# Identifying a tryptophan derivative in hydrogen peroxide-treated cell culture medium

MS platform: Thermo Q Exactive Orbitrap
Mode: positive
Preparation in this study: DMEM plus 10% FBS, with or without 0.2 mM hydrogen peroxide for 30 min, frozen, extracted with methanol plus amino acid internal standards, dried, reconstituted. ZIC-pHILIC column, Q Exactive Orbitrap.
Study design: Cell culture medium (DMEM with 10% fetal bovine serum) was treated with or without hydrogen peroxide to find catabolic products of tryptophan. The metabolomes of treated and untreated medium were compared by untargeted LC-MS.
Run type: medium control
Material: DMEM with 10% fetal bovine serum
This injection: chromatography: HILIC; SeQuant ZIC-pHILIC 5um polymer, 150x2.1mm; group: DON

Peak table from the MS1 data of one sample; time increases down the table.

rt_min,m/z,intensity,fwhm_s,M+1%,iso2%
2.67,758.221,5.8e4,9,-,-
2.67,818.604,5.5e4,10,-,-
2.67,780.587,5.4e4,11,-,-
2.67,351.242,5.2e4,15,-,-
2.67,759.221,4.6e4,9,-,-
2.70,477.296,2.3e5,19,-,-
2.70,752.558,1.8e5,20,57,-
2.70,416.372,1.8e5,14,-,-
2.70,716.558,1.7e5,19,49,-
2.70,290.188,1.6e5,20,62,-
2.70,448.216,1.6e5,274,-,-
2.70,387.278,1.2e5,12,-,-
2.70,484.253,1.1e5,14,-,-
2.70,732.588,1.0e5,14,-,-
2.70,480.156,1.0e5,14,-,-
2.70,690.542,9.3e4,16,-,-
2.70,357.213,9.2e4,13,-,-
2.70,754.537,8.8e4,14,-,-
2.70,599.389,8.3e4,10,-,-
2.70,534.253,8.1e4,32,-,-
2.70,419.314,7.2e4,142,-,-
2.70,730.573,7.0e4,10,-,-
2.70,404.336,6.0e4,9,-,-
2.73,820.640,3.2e5,19,46,21
2.73,813.682,2.3e5,23,56,-
2.73,730.537,1.8e5,16,45,-
2.73,720.552,1.7e5,17,45,-
2.73,389.111,1.1e5,14,-,-
2.73,766.594,1.0e5,14,-,-
2.73,744.553,1.0e5,17,-,-
2.77,449.264,3.2e5,18,43,-
2.77,794.625,3.1e5,19,-,-
2.77,336.325,2.9e5,16,21,-
2.77,355.367,2.4e5,18,-,-
2.77,397.378,2.4e5,20,24,-
2.77,399.250,2.3e5,15,-,-
2.77,430.242,2.2e5,18,-,-
2.77,449.148,1.9e5,16,-,-
2.77,701.558,1.6e5,21,55,-
2.77,565.314,1.5e5,18,-,-
2.77,704.521,1.5e5,16,47,-
2.77,504.336,1.3e5,14,-,-
2.77,718.537,1.3e5,17,-,-
2.77,294.278,1.3e5,20,-,-
2.77,421.316,1.2e5,11,-,-
2.77,550.232,1.1e5,15,-,-
2.77,321.205,1.1e5,22,-,-
2.77,253.138,1.1e5,22,-,-
2.77,484.383,1.0e5,15,-,-
2.77,361.227,1.0e5,13,-,-
2.77,674.503,1.0e5,18,-,-
2.77,324.289,9.8e4,9,-,-
2.77,174.086,9.2e4,16,-,-
2.77,352.262,8.8e4,13,-,-
2.77,334.309,8.8e4,9,-,-
2.77,436.398,8.0e4,13,-,-
2.77,358.309,8.0e4,15,-,-
2.77,572.435,7.9e4,15,-,-
2.79,314.304,3.1e5,18,-,-
2.79,298.310,2.8e5,15,-,-
2.79,371.247,2.8e5,18,36,-
2.79,616.462,2.5e5,18,-,-
2.79,448.253,1.8e5,16,-,-
2.79,502.263,1.6e5,15,-,-
2.79,316.284,1.4e5,23,-,-
2.79,446.316,1.3e5,16,-,-
2.79,322.273,1.3e5,20,-,-
2.79,440.357,1.2e5,15,-,-
2.79,379.237,1.2e5,13,-,-
2.79,416.278,1.2e5,13,-,-
2.79,384.252,1.1e5,13,-,-
2.79,356.351,1.0e5,11,-,-
2.79,429.289,1.0e5,15,-,-
2.79,386.208,9.7e4,11,-,-
2.79,303.231,8.5e4,7,-,-
2.79,413.216,7.2e4,9,-,-
2.79,338.455,6.6e4,12,-,-
2.79,468.190,6.2e4,9,-,-
2.79,297.082,6.1e4,14,-,-
2.83,329.004,3.1e5,15,-,-
2.83,101.060,3.0e5,20,-,-
2.83,237.111,2.9e5,18,-,-
2.83,314.195,2.3e5,13,-,-
2.83,430.284,1.7e5,15,-,-
2.83,408.367,1.7e5,17,-,-
2.83,305.174,1.6e5,17,-,-
2.83,281.247,1.6e5,17,-,-
2.83,346.273,1.4e5,20,-,-
2.83,312.216,1.3e5,16,-,-
2.83,155.143,1.3e5,9,-,-
2.83,312.231,1.3e5,18,-,-
2.83,396.331,1.2e5,15,-,-
2.83,342.299,1.2e5,15,-,-
2.83,296.294,1.2e5,13,-,-
2.83,83.050,1.1e5,18,-,-
2.83,478.299,1.1e5,18,-,-
2.83,320.257,1.1e5,23,-,-
2.83,253.216,1.1e5,13,-,-
2.83,273.224,1.1e5,18,-,-
2.83,223.063,9.9e4,20,-,-
2.83,375.242,8.5e4,13,-,-
2.83,193.138,8.3e4,13,-,-
2.85,298.273,3.0e5,18,-,-
2.85,277.215,2.9e5,15,-,-
2.85,147.065,2.8e5,11,-,-
2.85,404.353,2.7e5,15,-,-
2.85,221.117,2.6e5,19,-,-
2.85,200.117,2.4e5,17,-,-
2.85,129.055,2.3e5,13,-,-
2.85,343.198,2.3e5,17,-,-
2.85,161.096,2.1e5,13,-,-
2.85,387.317,2.0e5,15,-,-
2.85,330.263,1.9e5,15,-,-
2.85,507.183,1.8e5,18,-,-
2.85,304.262,1.7e5,22,-,-
2.85,349.226,1.7e5,18,-,-
2.85,276.216,1.6e5,15,-,-
2.85,386.195,1.6e5,17,-,-
2.85,309.169,1.6e5,15,-,-
2.85,296.258,1.6e5,17,-,-
2.85,288.252,1.5e5,15,-,-
2.85,293.210,1.5e5,14,-,-
2.85,313.236,1.5e5,21,-,-
2.85,191.143,1.5e5,19,-,-
2.85,203.106,1.5e5,17,-,-
2.85,338.195,1.4e5,13,-,-
2.85,314.268,1.4e5,20,-,-
2.85,272.221,1.4e5,20,-,-
2.85,359.205,1.3e5,13,-,-
2.85,352.305,1.3e5,17,-,-
2.85,292.263,1.2e5,18,-,-
2.85,304.174,1.1e5,30,-,-
2.85,253.106,1.1e5,11,-,-
2.85,394.242,1.1e5,19,-,-
2.85,359.163,1.1e5,7,-,-
2.85,364.284,1.0e5,20,-,-
2.85,331.001,1.0e5,9,-,-
2.85,325.200,1.0e5,23,-,-
2.85,412.179,9.4e4,14,-,-
2.85,311.163,9.3e4,11,-,-
2.85,401.341,8.6e4,20,-,-
2.85,86.619,7.9e4,9,-,-
2.85,332.169,7.9e4,11,-,-
2.85,132.081,7.1e4,11,-,-
2.89,326.195,3.3e5,11,-,-
2.89,369.169,3.0e5,15,-,-
2.89,236.112,2.8e5,10,-,-
2.89,394.146,2.5e5,18,-,-
2.89,278.247,2.3e5,17,-,-
2.89,281.101,2.2e5,13,-,-
2.89,429.206,2.2e5,17,-,-
2.89,249.111,2.1e5,21,-,-
2.89,98.888,1.7e5,14,-,-
2.89,321.169,1.7e5,14,-,-
2.89,297.169,1.6e5,14,-,-
2.89,307.153,1.5e5,15,-,-
2.89,165.054,1.5e5,11,-,-
2.89,111.044,1.4e5,18,-,-
2.89,262.143,1.4e5,15,-,-
2.89,318.190,1.4e5,25,-,-
2.89,314.247,1.4e5,18,-,-
2.89,374.195,1.4e5,15,-,-
2.89,93.070,1.4e5,27,-,-
2.89,286.273,1.3e5,19,-,-
2.89,514.357,1.3e5,13,-,-
2.89,134.096,1.2e5,21,-,-
2.89,293.174,1.2e5,22,-,-
2.89,436.253,1.1e5,9,-,-
2.89,195.065,1.1e5,9,-,-
2.89,345.232,1.0e5,16,-,-
2.89,512.242,1.0e5,18,-,-
2.89,225.112,1.0e5,24,-,-
2.89,315.252,9.6e4,12,-,-
2.89,315.195,9.6e4,12,-,-
2.89,291.252,9.4e4,11,-,-
2.89,360.237,9.0e4,15,-,-
2.89,135.117,9.0e4,38,-,-
2.89,380.232,8.6e4,9,-,-
2.89,159.065,7.7e4,7,-,-
2.89,359.211,7.0e4,10,-,-
2.92,330.115,3.1e5,20,-,-
2.92,246.097,2.5e5,15,-,-
2.92,399.227,2.3e5,16,-,-
2.92,335.211,2.2e5,20,-,-
2.92,409.161,2.2e5,20,-,-
2.92,485.357,2.1e5,18,-,-
2.92,294.242,2.1e5,17,-,-
2.92,456.315,2.0e5,16,-,-
2.92,387.039,1.8e5,12,-,-
2.92,270.184,1.6e5,13,-,-
2.92,790.377,1.5e5,7,-,-
2.92,269.174,1.5e5,31,-,-
2.92,322.200,1.5e5,21,-,-
2.92,344.206,1.5e5,15,-,-
2.92,420.200,1.5e5,18,-,-
2.92,324.179,1.4e5,10,-,-
2.92,255.122,1.4e5,16,-,-
2.92,267.195,1.4e5,13,-,-
2.92,291.158,1.3e5,12,-,-
2.92,403.174,1.3e5,13,-,-
2.92,265.179,1.3e5,14,-,-
2.92,378.248,1.2e5,10,-,-
2.92,293.113,1.2e5,13,-,-
2.92,460.268,1.2e5,15,-,-
2.92,294.227,1.1e5,7,-,-
2.92,241.179,1.1e5,22,-,-
2.92,345.195,1.1e5,7,-,-
2.92,380.190,1.1e5,54,-,-
2.92,312.252,9.9e4,18,-,-
2.92,285.205,9.9e4,11,-,-
2.92,323.184,8.7e4,9,-,-
2.92,346.221,8.3e4,18,-,-
2.92,228.232,7.9e4,31,-,-
2.95,302.232,2.6e5,15,-,-
2.95,269.210,2.3e5,15,-,-
2.95,404.061,2.0e5,22,-,-
2.95,311.221,1.3e5,18,-,-
2.95,213.148,1.2e5,6,-,-
2.95,314.174,9.8e4,13,-,-
2.95,251.200,9.4e4,15,-,-
2.95,286.200,9.0e4,16,-,-
2.98,272.127,3.0e5,18,-,-
2.98,177.113,3.0e5,10,-,-
2.98,246.148,2.7e5,15,-,-
2.98,171.101,1.8e5,17,-,-
2.98,225.148,1.6e5,23,-,-
2.98,86.599,1.5e5,11,-,-
2.98,302.195,1.3e5,24,-,-
2.98,244.226,1.3e5,13,-,-
2.98,178.112,1.2e5,18,-,-
2.98,286.179,1.2e5,31,-,-
2.98,197.153,1.1e5,13,-,-
2.98,240.195,1.0e5,16,-,-
2.98,163.075,9.6e4,9,-,-
2.98,223.169,8.2e4,13,-,-
3.00,235.132,3.2e5,20,-,-
3.00,218.066,3.1e5,13,-,-
3.00,328.153,3.0e5,17,-,-
3.00,267.185,2.1e5,17,-,-
3.00,214.180,1.8e5,12,-,-
3.00,113.060,1.8e5,22,-,-
3.00,211.169,1.8e5,18,-,-
3.00,253.179,1.5e5,17,-,-
3.00,297.072,1.4e5,11,-,-
3.00,209.153,1.4e5,38,-,-
3.00,274.164,1.4e5,12,-,-
3.00,364.232,1.3e5,15,-,-
3.00,523.358,1.2e5,22,-,-
3.00,260.164,1.1e5,13,-,-
3.00,249.170,1.1e5,11,-,-
3.00,385.987,1.1e5,14,-,-
3.00,200.200,1.1e5,11,-,-
3.00,84.881,1.1e5,8,-,-
3.00,242.174,1.0e5,19,-,-
3.00,314.138,9.8e4,19,-,-
3.00,113.096,9.6e4,13,-,-
3.00,291.185,9.5e4,19,-,-
3.00,458.331,9.2e4,9,-,-
3.00,287.221,8.4e4,8,-,-
3.00,308.206,8.2e4,10,-,-
3.00,242.211,7.8e4,14,-,-
3.00,353.231,7.6e4,11,-,-
3.00,330.226,7.5e4,18,-,-
3.00,219.101,6.7e4,14,-,-
3.00,192.138,6.5e4,11,-,-
3.02,331.204,3.1e5,9,36,-
3.02,260.076,1.5e5,13,-,-
3.02,267.061,1.4e5,13,-,-
3.02,364.190,1.4e5,23,-,-
3.02,140.107,1.4e5,36,-,-
3.02,224.127,1.4e5,14,-,-
3.02,237.148,1.3e5,19,-,-
3.02,265.143,1.3e5,18,-,-
3.02,249.148,1.0e5,19,-,-
3.02,172.169,9.7e4,11,-,-
3.02,369.351,8.7e4,8,-,-
3.02,235.169,8.6e4,15,-,-
3.02,269.138,8.1e4,20,-,-
3.02,118.086,7.4e4,11,-,-
3.02,283.190,7.1e4,12,-,-
3.05,274.083,3.0e5,12,-,-
3.05,251.127,2.6e5,12,-,-
3.05,300.231,1.6e5,18,-,-
3.05,195.137,1.5e5,23,-,-
3.05,181.122,1.4e5,30,-,-
3.05,304.180,1.2e5,19,-,-
3.05,400.289,1.1e5,11,-,-
3.05,319.180,1.1e5,17,-,-
3.05,233.117,1.1e5,9,-,-
3.05,257.080,1.1e5,11,-,-
3.05,508.375,1.0e5,14,-,-
3.05,359.987,9.9e4,25,-,-
3.05,288.180,8.8e4,28,-,-
3.05,293.164,6.9e4,13,-,-
3.05,311.175,6.6e4,8,-,-
3.05,357.216,6.3e4,9,-,-
3.07,298.185,2.5e5,13,-,-
3.07,95.086,2.5e5,39,-,-
3.07,218.154,1.8e5,14,-,-
3.07,224.185,1.7e5,11,-,-
3.07,225.256,1.6e5,11,-,-
3.07,311.205,1.5e5,11,-,-
3.07,257.056,1.5e5,11,-,-
3.07,121.101,1.3e5,23,-,-
3.07,193.158,1.2e5,14,-,-
3.07,216.138,1.2e5,18,-,-
3.07,372.258,1.1e5,13,-,-
3.07,183.138,1.0e5,18,-,-
3.07,137.096,1.0e5,37,-,-
3.07,295.211,1.0e5,10,-,-
3.07,320.206,9.7e4,15,-,-
3.07,494.323,8.5e4,17,-,-
3.07,449.384,8.2e4,6,-,-
3.07,221.153,7.8e4,17,-,-
3.07,269.098,7.7e4,13,-,-
3.07,139.075,7.5e4,29,-,-
3.07,274.200,7.0e4,16,-,-
3.07,233.153,6.2e4,11,-,-
3.07,119.086,6.2e4,17,-,-
3.07,95.050,6.1e4,11,-,-
3.10,200.164,2.8e5,13,-,-
3.10,211.096,2.7e5,10,-,-
3.10,268.211,2.5e5,11,-,-
3.10,239.163,1.4e5,19,-,-
3.10,358.979,1.4e5,25,-,-
3.10,243.158,1.2e5,18,-,-
3.10,258.169,1.1e5,21,-,-
3.10,201.127,9.5e4,11,-,-
3.10,219.137,9.4e4,16,-,-
3.10,310.103,9.1e4,11,-,-
3.10,105.034,9.1e4,11,-,-
3.10,544.338,9.0e4,19,-,-
3.10,281.174,8.9e4,17,-,-
3.10,308.169,8.6e4,6,-,-
3.10,107.086,7.8e4,36,-,-
3.10,180.159,7.8e4,10,-,-
3.10,279.093,6.4e4,8,-,-
3.13,187.144,3.0e5,11,-,-
3.13,285.093,2.5e5,18,-,-
3.13,193.122,1.5e5,27,-,-
3.13,314.216,1.4e5,14,-,-
3.13,260.185,1.3e5,18,-,-
3.13,219.061,1.3e5,8,-,-
3.13,186.148,1.3e5,18,-,-
3.13,251.980,1.2e5,67,-,-
3.13,282.061,1.2e5,10,-,-
3.13,232.133,1.1e5,23,-,-
3.13,206.117,1.1e5,14,-,-
3.13,223.132,1.1e5,22,-,-
3.13,518.320,1.0e5,13,-,-
3.13,482.360,9.0e4,15,-,-
3.13,99.081,8.4e4,16,-,-
3.13,237.133,8.4e4,8,-,-
3.13,546.352,7.2e4,14,-,-
3.13,201.148,6.3e4,10,-,-
3.15,437.347,2.9e5,10,-,-
3.15,211.132,2.6e5,23,-,-
3.15,336.119,2.5e5,17,-,-
3.15,97.065,2.2e5,28,-,-
3.15,325.221,1.9e5,11,-,-
3.15,254.159,1.8e5,12,-,-
3.15,520.330,1.8e5,10,-,-
3.15,246.169,1.7e5,15,-,-
3.15,270.112,1.5e5,15,-,-
3.15,278.159,1.4e5,15,-,-
3.15,251.163,1.4e5,25,-,-
3.15,213.328,1.3e5,8,-,-
3.15,395.337,1.3e5,6,-,-
3.15,204.101,1.2e5,12,-,-
3.15,169.133,1.2e5,11,-,-
3.15,336.200,1.2e5,16,-,-
3.15,342.247,1.2e5,11,-,-
3.15,253.143,1.0e5,28,-,-
3.15,384.258,9.8e4,8,-,-
3.15,338.216,9.7e4,11,-,-
3.15,564.358,9.5e4,11,-,-
3.15,226.192,8.9e4,10,-,-
3.15,290.159,8.5e4,25,-,-
3.15,87.045,8.0e4,8,-,-
3.15,180.031,6.8e4,7,-,-
3.15,253.978,5.6e4,50,-,-
3.19,234.148,2.8e5,12,-,-
3.19,214.157,2.8e5,12,-,-
3.19,171.189,2.8e5,10,-,-
3.19,476.305,2.6e5,12,-,-
3.19,257.106,2.2e5,12,-,-
3.19,220.144,2.1e5,12,-,-
3.19,425.311,1.8e5,10,-,-
3.19,182.117,1.1e5,17,-,-
3.19,227.164,1.0e5,23,-,-
3.19,218.117,9.3e4,14,-,-
3.19,86.006,9.2e4,12,-,-
3.19,99.044,9.0e4,21,-,-
3.19,238.107,8.9e4,8,-,-
3.19,309.126,8.3e4,10,-,-
3.19,207.137,7.7e4,23,-,-
3.19,202.100,6.3e4,6,-,-
3.19,219.148,5.1e4,9,-,-
3.19,191.106,5.0e4,19,-,-
3.19,198.058,5.0e4,10,-,-
